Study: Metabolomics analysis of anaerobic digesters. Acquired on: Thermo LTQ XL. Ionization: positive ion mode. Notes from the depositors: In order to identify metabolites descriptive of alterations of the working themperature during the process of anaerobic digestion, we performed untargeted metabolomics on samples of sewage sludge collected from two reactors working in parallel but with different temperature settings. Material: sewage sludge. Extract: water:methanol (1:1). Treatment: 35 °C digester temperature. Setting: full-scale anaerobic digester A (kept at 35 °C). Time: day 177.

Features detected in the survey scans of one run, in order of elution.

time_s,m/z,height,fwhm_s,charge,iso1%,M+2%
29,620.490,1.8e4,5,-,-,-
29,634.507,1.5e4,5,-,-,-
29,648.523,1.2e4,5,-,-,-
29,547.402,9.1e3,37,-,-,-
31,105.042,1.3e4,16,-,-,-
33,427.377,4.0e4,5,1,34,59
33,279.159,3.8e4,7,1,11,-
33,391.284,1.8e4,6,1,29,-
33,536.436,1.1e4,11,-,-,-
33,310.241,7.9e3,7,-,-,-
34,361.222,1.0e4,4,-,-,-
34,311.294,9.6e3,5,-,-,-
34,663.454,9.3e3,6,-,-,-
34,339.289,8.5e3,5,-,-,-
35,297.242,2.4e4,5,1,20,-
35,385.346,2.2e4,4,-,-,-
35,270.279,2.0e4,5,-,-,-
35,254.154,1.8e4,4,-,-,-
35,270.242,1.2e4,7,-,-,-
35,372.274,4.9e4,5,1,26,-
35,393.285,2.9e4,5,1,22,-
35,267.172,2.2e4,5,-,-,-
35,295.227,2.0e4,5,-,-,-
35,277.128,1.4e4,5,-,-,-
35,286.107,1.3e4,18,-,-,-
35,568.426,1.3e4,5,-,-,-
35,361.331,1.1e4,6,-,-,-
35,255.195,1.0e4,5,-,-,-
35,228.149,1.0e4,4,-,-,-
35,267.232,9.4e3,5,-,-,-
35,283.226,9.1e3,6,-,-,-
35,81.044,8.7e3,16,-,-,-
35,368.028,8.3e3,16,-,-,-
35,269.247,8.0e3,6,-,-,-
35,321.242,8.0e3,5,-,-,-
35,149.023,7.8e3,6,-,-,-
35,269.211,7.7e3,6,-,-,-
36,263.081,3.1e4,4,-,-,-
36,333.300,3.1e4,6,-,-,-
36,364.342,3.0e4,5,-,-,-
36,262.073,1.9e4,4,-,-,-
36,568.565,1.6e4,4,-,-,-
36,245.132,1.6e4,4,-,-,-
36,526.518,1.5e4,5,-,-,-
36,378.357,1.1e4,6,-,-,-
36,391.342,1.0e4,12,-,-,-
36,203.121,9.1e3,8,-,-,-
36,414.285,7.9e3,5,-,-,-
36,336.202,7.7e3,9,-,-,-
36,253.180,7.6e3,12,-,-,-
36,281.211,7.4e3,6,-,-,-
36,325.072,7.3e3,5,-,-,-
37,350.326,4.7e4,5,-,-,-
37,151.096,2.9e4,11,-,-,-
37,336.311,2.9e4,6,1,26,-
37,308.170,2.4e4,5,-,-,-
37,540.534,1.7e4,5,-,-,-
37,347.316,1.5e4,5,-,-,-
37,268.097,1.4e4,17,-,-,-
37,466.409,1.1e4,6,-,-,-
37,512.503,9.7e3,6,-,-,-
37,227.164,7.7e3,5,-,-,-
38,453.167,7.4e4,5,-,-,-
38,473.264,4.8e4,5,-,-,-
38,319.284,2.5e4,5,-,-,-
38,502.279,1.5e4,5,-,-,-
38,460.269,1.2e4,10,-,-,-
38,308.279,8.2e3,5,-,-,-
38,524.450,7.3e3,5,-,-,-
39,425.136,2.5e5,6,1,14,6
39,357.311,5.6e4,6,1,18,-
39,394.353,2.9e4,5,1,15,-
39,105.069,2.1e4,3,-,-,-
39,408.368,1.9e4,8,-,-,-
39,267.123,1.8e4,5,-,-,-
39,409.162,1.7e4,6,-,-,-
39,228.232,1.4e4,5,-,-,-
39,120.966,1.1e4,12,-,-,-
39,790.381,7.5e3,5,-,-,-
40,445.233,1.2e5,11,-,-,-
40,474.248,3.3e4,7,-,-,-
40,380.337,3.1e4,5,-,-,-
40,281.102,2.9e4,5,-,-,-
40,369.170,2.6e4,5,-,-,-
40,570.544,2.3e4,5,1,36,-
40,584.560,2.2e4,6,-,-,-
40,216.159,2.0e4,5,-,-,-
40,363.310,1.9e4,7,-,-,-
40,556.528,1.7e4,5,-,-,-
40,377.326,1.5e4,9,-,-,-
40,228.961,9.8e3,8,-,-,-
40,235.154,8.3e3,7,-,-,-
40,582.545,7.3e3,7,-,-,-
41,60.044,3.2e5,5,-,-,-
41,228.196,2.2e5,5,1,6,-
41,258.243,2.0e5,5,1,9,-
41,268.227,3.3e4,5,-,-,-
42,240.196,1.9e4,7,-,-,-
42,254.211,1.2e4,4,-,-,-
42,133.027,7.8e3,12,-,-,-
